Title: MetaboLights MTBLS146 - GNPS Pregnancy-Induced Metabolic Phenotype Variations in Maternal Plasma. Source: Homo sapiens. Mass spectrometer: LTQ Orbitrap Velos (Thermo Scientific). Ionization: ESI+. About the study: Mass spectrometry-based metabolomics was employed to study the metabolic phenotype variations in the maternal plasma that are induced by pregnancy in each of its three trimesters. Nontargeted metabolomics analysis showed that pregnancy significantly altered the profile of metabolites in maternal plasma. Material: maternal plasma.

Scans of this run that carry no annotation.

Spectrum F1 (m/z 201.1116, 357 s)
129.056;999 / 183.090;998 / 111.063;302 / 147.077;71 / 101.087;39
154.982;35 / 169.081;34 / 153.111;30 / 165.040;23

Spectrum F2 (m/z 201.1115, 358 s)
183.066;999 / 129.045;983 / 111.069;286 / 147.094;84 / 169.014;24
155.082;24 / 153.074;23

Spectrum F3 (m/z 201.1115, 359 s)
183.112;999 / 129.103;935 / 111.075;279 / 147.056;65 / 155.065;25
169.045;23 / 173.142;21 / 165.123;21 / 153.146;21

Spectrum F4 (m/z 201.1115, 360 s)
183.062;999 / 129.054;961 / 111.057;280 / 147.062;79 / 101.076;38
169.126;32 / 165.114;32 / 155.018;28

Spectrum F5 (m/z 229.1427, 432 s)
211.152;999 / 147.118;425 / 129.102;356 / 193.148;98 / 111.085;82
83.096;44 / 141.138;43

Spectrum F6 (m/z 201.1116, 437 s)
129.038;999 / 183.107;965 / 111.096;316 / 147.059;68 / 101.086;42
153.094;25 / 155.084;24 / 168.992;21 / 165.152;21

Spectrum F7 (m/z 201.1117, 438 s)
183.109;999 / 129.068;987 / 111.101;310 / 147.110;63 / 101.090;48
165.101;32 / 169.041;31 / 155.087;29

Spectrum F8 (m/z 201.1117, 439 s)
129.067;999 / 183.106;996 / 111.087;296 / 147.085;78 / 169.067;26
155.071;22

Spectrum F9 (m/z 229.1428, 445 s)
211.143;999 / 147.103;460 / 129.102;393 / 193.135;116 / 111.080;66
141.133;46

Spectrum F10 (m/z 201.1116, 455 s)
183.095;999 / 129.102;985 / 111.109;283 / 147.095;56 / 155.048;50
169.147;39 / 101.110;36 / 165.149;29

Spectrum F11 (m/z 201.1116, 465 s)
183.106;999 / 129.096;947 / 111.085;299 / 147.077;78 / 155.010;46
169.030;43 / 101.141;35 / 173.083;29 / 153.125;25 / 157.085;23
165.166;22

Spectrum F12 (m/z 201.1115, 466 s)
183.139;999 / 129.099;992 / 111.086;271 / 147.091;74 / 155.103;52
169.018;48 / 101.103;43 / 165.134;32 / 171.098;25

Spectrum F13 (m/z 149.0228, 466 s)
121.023;999 / 117.020;229 / 107.089;132 / 131.118;93 / 135.108;23
119.018;21

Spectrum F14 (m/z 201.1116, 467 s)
183.086;999 / 129.055;966 / 111.072;271 / 147.074;75 / 155.014;56
168.999;55 / 101.085;37 / 165.116;27 / 171.061;25 / 157.046;24
173.090;21

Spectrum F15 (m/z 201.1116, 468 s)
183.082;999 / 129.075;943 / 111.065;311 / 147.051;72 / 155.038;54
101.093;47 / 168.982;47 / 165.196;38 / 171.052;20

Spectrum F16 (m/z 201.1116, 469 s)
183.104;999 / 129.048;978 / 111.095;273 / 147.115;71 / 169.095;53
154.999;48 / 101.136;34 / 165.108;29 / 157.096;26 / 153.121;20

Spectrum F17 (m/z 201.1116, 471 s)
183.064;999 / 129.059;949 / 111.109;277 / 147.055;75 / 169.027;50
155.016;45 / 165.095;23 / 171.119;22

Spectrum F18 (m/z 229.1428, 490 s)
211.147;999 / 147.063;451 / 129.101;398 / 193.155;116 / 111.059;71
141.097;43 / 197.015;26 / 199.124;24 / 142.178;23

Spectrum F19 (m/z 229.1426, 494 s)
211.158;999 / 147.056;437 / 129.102;386 / 193.111;102 / 111.058;74
83.110;59 / 141.120;40 / 199.162;38 / 197.136;36 / 185.173;33
101.135;28 / 71.074;23 / 145.088;20

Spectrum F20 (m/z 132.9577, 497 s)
89.001;999 / 101.048;526 / 87.071;227 / 105.055;146 / 88.064;97
115.108;74 / 97.077;54 / 90.106;51 / 91.126;30

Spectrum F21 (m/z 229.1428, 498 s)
211.167;999 / 147.104;449 / 129.104;395 / 193.144;113 / 111.081;79
199.173;48 / 185.143;36 / 197.157;33 / 145.127;30 / 101.131;28

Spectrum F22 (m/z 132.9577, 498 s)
88.983;999 / 101.032;492 / 87.107;281 / 86.116;217 / 88.042;90
115.126;61 / 90.116;46 / 91.065;45 / 73.064;28

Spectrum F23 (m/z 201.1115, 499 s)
183.106;999 / 129.073;898 / 111.113;274 / 155.035;146 / 147.075;72
171.006;56 / 169.062;44 / 101.140;38 / 165.201;28 / 173.053;21

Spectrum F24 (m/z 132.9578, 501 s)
88.965;999 / 101.012;566 / 87.074;209 / 88.035;88 / 115.075;79
91.069;38 / 90.049;34 / 97.048;23

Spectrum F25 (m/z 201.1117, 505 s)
129.107;999 / 183.111;996 / 111.091;286 / 155.061;218 / 171.033;84
147.061;78 / 169.029;69 / 173.097;41 / 157.038;34 / 165.084;27

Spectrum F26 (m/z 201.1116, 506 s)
183.101;999 / 129.065;982 / 111.106;296 / 155.038;195 / 147.070;67
171.001;67 / 169.020;53 / 101.105;40 / 173.076;33 / 157.045;28
165.063;21 / 172.081;21

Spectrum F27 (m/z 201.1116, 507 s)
183.106;999 / 129.068;933 / 111.102;288 / 155.038;213 / 171.018;75
147.066;67 / 168.991;48 / 101.125;38 / 173.111;34 / 172.046;32
165.134;24 / 157.055;23

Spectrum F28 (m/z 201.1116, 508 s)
183.077;999 / 129.060;960 / 111.087;290 / 155.059;221 / 171.027;74
169.064;71 / 147.072;66 / 173.167;37 / 172.102;34 / 165.112;34
101.125;33 / 157.022;32 / 153.116;25

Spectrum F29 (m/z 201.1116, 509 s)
183.074;999 / 129.078;911 / 111.088;279 / 155.037;199 / 170.990;64
147.149;61 / 169.044;54 / 173.080;39 / 101.103;36 / 157.058;32
165.108;22

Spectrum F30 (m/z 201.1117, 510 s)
183.082;999 / 129.053;989 / 111.085;286 / 155.048;227 / 171.022;67
168.981;62 / 147.036;56 / 157.015;40 / 101.134;38 / 153.040;32
173.073;31 / 165.115;25

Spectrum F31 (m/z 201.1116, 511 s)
183.101;999 / 129.076;889 / 111.063;265 / 155.053;219 / 170.980;84
147.092;65 / 169.089;62 / 173.064;31 / 157.076;29 / 165.112;23

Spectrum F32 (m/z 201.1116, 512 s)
183.089;999 / 129.083;992 / 111.059;275 / 155.025;227 / 171.015;85
147.028;70 / 169.027;63 / 101.093;42 / 173.038;35 / 157.034;27
153.095;24

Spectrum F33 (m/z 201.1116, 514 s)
183.086;999 / 129.057;979 / 111.070;281 / 155.045;233 / 171.023;98
169.003;70 / 147.073;69 / 173.144;36 / 157.026;25 / 165.146;25

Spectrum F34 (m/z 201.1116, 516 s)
183.096;999 / 129.068;976 / 111.066;287 / 155.023;223 / 171.031;83
147.071;68 / 168.994;56 / 173.039;47 / 157.011;35 / 153.132;26
165.008;26 / 172.051;23

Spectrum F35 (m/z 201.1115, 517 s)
183.078;999 / 129.086;877 / 111.065;264 / 155.042;220 / 171.020;73
147.047;59 / 169.007;57 / 101.063;33 / 173.141;32 / 165.083;28
153.196;20

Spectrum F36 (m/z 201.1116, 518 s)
183.102;999 / 129.065;898 / 111.097;297 / 155.055;229 / 170.990;67
147.136;57 / 168.997;55 / 101.116;43 / 157.049;39 / 173.044;33
165.123;29

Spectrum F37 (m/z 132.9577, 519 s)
88.991;999 / 101.047;634 / 87.112;235 / 105.073;165 / 88.070;112
115.144;50 / 90.058;33 / 119.092;21

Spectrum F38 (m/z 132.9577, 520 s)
88.961;999 / 101.107;686 / 86.123;263 / 105.072;160 / 88.019;82
115.029;58 / 90.005;46 / 97.094;24

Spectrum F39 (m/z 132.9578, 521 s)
88.957;999 / 101.016;690 / 87.094;252 / 86.100;234 / 105.049;166
88.038;94 / 115.055;51 / 90.048;51 / 91.106;39 / 97.085;37
73.032;21 / 103.121;20

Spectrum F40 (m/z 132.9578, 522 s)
88.946;999 / 101.034;637 / 86.089;249 / 87.092;230 / 105.086;155
88.009;89 / 115.026;58 / 90.024;47 / 91.099;40 / 97.086;34

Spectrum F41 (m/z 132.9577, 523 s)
88.998;999 / 101.055;715 / 105.137;169 / 88.052;102 / 90.112;39
97.079;32

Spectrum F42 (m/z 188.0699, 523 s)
146.125;999 / 146.738;584 / 144.346;405 / 170.075;123 / 142.346;26
160.082;24

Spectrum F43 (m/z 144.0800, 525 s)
112.096;999 / 127.091;540 / 98.135;526 / 117.135;476 / 84.107;433
101.038;308 / 126.126;288 / 102.108;141 / 99.104;113 / 100.057;99
111.148;65 / 128.172;65 / 128.979;49 / 114.041;42

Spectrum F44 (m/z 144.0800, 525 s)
112.114;999 / 127.071;980 / 117.154;692 / 126.129;312 / 99.128;301
116.155;233 / 88.122;207 / 101.050;194 / 111.093;120 / 129.168;117
109.070;100 / 100.048;78 / 114.108;59 / 118.113;55

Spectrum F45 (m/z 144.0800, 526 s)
127.152;999 / 112.148;527 / 117.120;380 / 99.115;340 / 98.120;253
101.043;118 / 126.161;105 / 116.123;94 / 102.038;27 / 121.094;27
111.110;22 / 74.091;21

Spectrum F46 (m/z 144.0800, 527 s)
127.059;999 / 117.108;440 / 112.111;301 / 126.100;171 / 97.090;74
102.099;70 / 118.107;63 / 83.084;28 / 101.109;27 / 111.115;22

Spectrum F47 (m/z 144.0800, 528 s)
117.155;999 / 99.058;668 / 84.114;258 / 101.054;202 / 100.093;186
85.016;179 / 116.098;168 / 126.093;161 / 108.950;62 / 102.017;56
86.991;24

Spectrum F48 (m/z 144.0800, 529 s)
127.004;999 / 112.147;246 / 101.061;193 / 113.099;35

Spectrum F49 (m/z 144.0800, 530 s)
127.092;999 / 99.130;169 / 88.114;129 / 115.125;41 / 118.047;24
128.037;21

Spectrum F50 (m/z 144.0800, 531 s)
126.979;999 / 99.030;274 / 117.124;186 / 112.138;155 / 98.092;139
70.043;47 / 101.096;43 / 81.104;25

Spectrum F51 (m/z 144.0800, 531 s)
127.168;999 / 99.129;316 / 117.130;286 / 101.000;88 / 102.063;77
88.024;72 / 84.121;56 / 115.088;40 / 100.072;32 / 113.038;28
60.033;20

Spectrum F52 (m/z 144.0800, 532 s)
127.033;999 / 112.132;344 / 117.122;292 / 99.127;278 / 126.159;208
98.111;91 / 102.062;70 / 101.050;52 / 88.072;38 / 113.013;27
128.115;25

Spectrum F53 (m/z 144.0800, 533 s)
127.089;999 / 112.110;463 / 101.076;83 / 126.093;81 / 118.058;46
128.062;43 / 111.119;41 / 74.084;23

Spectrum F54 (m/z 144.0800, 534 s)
127.090;999 / 112.075;283 / 99.076;259 / 117.076;184 / 126.149;128
101.104;61 / 128.148;46 / 113.118;31

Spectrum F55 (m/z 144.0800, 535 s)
127.085;999 / 99.095;308 / 126.100;119 / 101.106;58 / 113.035;42
85.059;31

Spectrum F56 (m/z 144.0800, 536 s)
127.037;999 / 112.146;488 / 99.061;358 / 117.075;259 / 126.008;84
102.125;65 / 101.043;56 / 109.097;27 / 115.018;25 / 111.079;24
113.000;23 / 100.099;21

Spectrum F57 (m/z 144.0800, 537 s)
127.065;999 / 99.102;271 / 112.101;263 / 101.131;115 / 85.111;87
115.126;31 / 111.104;23

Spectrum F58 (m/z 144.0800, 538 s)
126.979;999 / 116.136;75 / 115.138;34 / 113.890;34 / 102.075;32

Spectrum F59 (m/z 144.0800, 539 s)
127.029;999 / 112.055;390 / 99.068;283 / 98.128;166 / 117.129;106
126.117;80 / 100.999;70 / 100.123;41 / 115.043;30 / 85.100;29
128.034;27 / 113.043;24 / 103.020;22

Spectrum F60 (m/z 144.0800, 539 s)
127.042;999 / 112.069;332 / 99.065;235 / 98.104;213 / 126.126;117
101.106;78 / 116.133;74 / 117.137;69 / 102.082;47 / 85.016;35
111.080;26 / 128.044;24 / 109.097;21 / 115.097;20
